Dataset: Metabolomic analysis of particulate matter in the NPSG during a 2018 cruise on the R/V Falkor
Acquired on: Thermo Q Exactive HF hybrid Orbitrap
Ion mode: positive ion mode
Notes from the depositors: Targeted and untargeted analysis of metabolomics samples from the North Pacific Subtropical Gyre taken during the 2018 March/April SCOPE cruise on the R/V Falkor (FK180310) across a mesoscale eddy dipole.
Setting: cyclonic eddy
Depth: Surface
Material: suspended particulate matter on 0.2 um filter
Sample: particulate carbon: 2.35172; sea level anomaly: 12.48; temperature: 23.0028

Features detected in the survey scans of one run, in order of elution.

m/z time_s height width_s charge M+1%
239.923 906 4.8e4 160 - -
410.239 906 3.3e4 23 - -
110.105 906 3.3e4 13 - -
138.055 906 3.2e4 42 - -
325.884 907 6.1e4 79 - -
324.850 907 5.2e4 39 - -
284.295 907 4.3e4 23 - -
390.249 907 4.1e4 73 - -
122.105 907 3.4e4 8 - -
157.122 907 3.4e4 10 - -
128.107 907 3.3e4 6 - -
98.995 907 3.3e4 31 - -
330.191 907 3.0e4 17 - -
188.092 907 3.0e4 19 - -
331.175 908 3.7e4 20 - -
223.945 909 1.9e5 154 - -
122.547 909 4.9e4 31 - -
228.232 909 4.1e4 47 - -
292.139 909 3.9e4 111 - -
313.000 909 3.4e4 21 - -
346.186 909 3.3e4 27 - -
418.243 909 3.2e4 23 - -
404.228 909 3.1e4 14 - -
228.160 909 3.0e4 4 - -
344.916 911 3.7e4 74 - -
297.898 911 3.5e4 7 - -
256.887 911 3.5e4 19 - -
279.159 911 3.5e4 14 - -
348.238 911 3.4e4 16 - -
335.190 912 3.3e4 9 - -
450.270 912 3.1e4 11 - -
249.185 914 3.7e4 308 - -
137.133 915 3.1e4 12 - -
225.980 917 3.6e4 44 - -
228.160 917 3.1e4 7 - -
341.104 919 7.9e4 311 - -
298.947 919 3.1e4 6 - -
232.191 920 3.9e4 263 - -
102.128 923 3.4e4 32 - -
172.133 924 5.2e4 509 - -
